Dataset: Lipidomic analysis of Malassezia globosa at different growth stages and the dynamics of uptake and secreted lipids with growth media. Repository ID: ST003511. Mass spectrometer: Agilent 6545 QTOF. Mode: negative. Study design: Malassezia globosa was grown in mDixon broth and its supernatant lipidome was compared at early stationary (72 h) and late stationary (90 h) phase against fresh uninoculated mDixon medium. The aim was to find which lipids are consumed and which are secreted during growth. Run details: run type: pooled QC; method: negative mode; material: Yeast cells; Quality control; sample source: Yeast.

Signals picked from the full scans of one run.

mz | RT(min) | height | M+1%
221.800 | 5.02 | 1.3e3 | -
223.029 | 5.07 | 2.7e3 | -
239.060 | 5.07 | 2.6e3 | 21
603.123 | 5.08 | 1.3e3 | 36
575.111 | 5.09 | 1.3e3 | 38
838.585 | 5.14 | 1.3e3 | 68
107.025 | 5.18 | 1.1e3 | -
805.986 | 5.18 | 1.0e3 | -
187.003 | 5.19 | 1.2e3 | -
220.027 | 5.19 | 1.1e3 | -
231.011 | 5.21 | 1.0e3 | -
174.007 | 5.25 | 1.2e3 | -
174.024 | 5.25 | 1.2e3 | -
109.041 | 5.27 | 1.4e3 | -
116.026 | 5.29 | 1.4e3 | -
107.025 | 5.30 | 1.5e3 | -
113.003 | 5.30 | 1.1e3 | -
130.000 | 5.36 | 1.3e3 | -
219.028 | 5.37 | 1.7e3 | -
105.017 | 5.39 | 1.4e3 | -
955.972 | 5.40 | 1.4e3 | -
218.032 | 5.42 | 1.4e3 | -
177.016 | 5.44 | 1.3e3 | -
207.012 | 5.46 | 1.0e3 | -
113.003 | 5.47 | 1.2e3 | -
174.024 | 5.49 | 1.2e3 | -
277.219 | 5.51 | 2.0e3 | 23
169.834 | 5.54 | 2.0e3 | -
132.013 | 5.55 | 1.5e3 | -
221.023 | 5.55 | 1.1e3 | -
157.872 | 5.57 | 1.2e3 | -
247.025 | 5.60 | 1.2e3 | -
249.021 | 5.61 | 1.4e3 | -
174.828 | 5.61 | 1.6e3 | -
175.022 | 5.65 | 1.3e3 | -
182.988 | 5.65 | 1.6e3 | -
232.013 | 5.69 | 1.1e3 | -
246.027 | 5.69 | 1.5e3 | -
109.041 | 5.74 | 1.5e3 | -
283.267 | 5.78 | 1.8e3 | -
227.203 | 5.79 | 1.8e3 | -
146.965 | 5.80 | 1.1e3 | -
176.020 | 5.81 | 1.0e3 | -
121.041 | 5.82 | 1.1e3 | -
187.004 | 5.83 | 1.3e3 | -
174.828 | 5.87 | 1.3e3 | -
248.025 | 5.87 | 1.6e3 | -
116.025 | 5.88 | 1.3e3 | -
837.524 | 5.89 | 1.1e3 | 61
403.284 | 5.91 | 1.1e3 | 39
428.301 | 5.92 | 1.2e3 | -
366.284 | 5.93 | 1.7e3 | -
408.275 | 5.93 | 1.5e3 | -
119.025 | 5.93 | 1.5e3 | -
425.264 | 5.93 | 1.2e3 | -
384.294 | 5.93 | 1.4e3 | -
401.293 | 5.95 | 1.9e3 | -
220.028 | 5.96 | 1.1e3 | -
174.024 | 6.01 | 1.3e3 | -
402.302 | 6.03 | 1.0e3 | -
797.527 | 6.07 | 1.1e3 | 47
709.476 | 6.08 | 1.6e3 | 55
753.503 | 6.09 | 1.4e3 | 54
665.450 | 6.10 | 2.6e3 | -
165.979 | 6.11 | 2.7e3 | -
201.023 | 6.11 | 1.6e3 | -
621.424 | 6.12 | 3.3e3 | 37
666.453 | 6.12 | 1.2e3 | -
578.402 | 6.12 | 1.3e3 | -
175.004 | 6.16 | 2.2e3 | -
180.923 | 6.16 | 1.1e3 | -
174.025 | 6.18 | 1.5e3 | -
247.024 | 6.20 | 1.5e3 | -
246.026 | 6.20 | 1.2e3 | -
328.237 | 6.21 | 1.4e3 | -
325.256 | 6.26 | 1.5e3 | 30
387.276 | 6.26 | 1.2e3 | -
385.259 | 6.26 | 1.2e3 | -
414.274 | 6.26 | 1.4e3 | -
456.283 | 6.26 | 1.2e3 | -
371.263 | 6.27 | 1.9e3 | 33
415.269 | 6.27 | 1.7e3 | -
413.273 | 6.27 | 2.2e3 | -
191.016 | 6.27 | 1.4e3 | -
412.275 | 6.28 | 1.9e3 | -
219.029 | 6.28 | 1.3e3 | -
186.007 | 6.30 | 1.5e3 | -
312.173 | 6.30 | 1.2e3 | -
174.828 | 6.31 | 1.8e3 | -
147.009 | 6.31 | 1.5e3 | -
146.012 | 6.31 | 1.1e3 | -
234.026 | 6.31 | 1.1e3 | -
982.990 | 6.32 | 2.3e3 | -
249.021 | 6.32 | 1.7e3 | -
174.007 | 6.32 | 1.8e3 | -
218.032 | 6.34 | 1.5e3 | -
297.244 | 6.36 | 1.2e3 | -
822.592 | 6.36 | 1.2e3 | 65
380.319 | 6.37 | 1.1e3 | -
112.007 | 6.39 | 1.1e3 | -
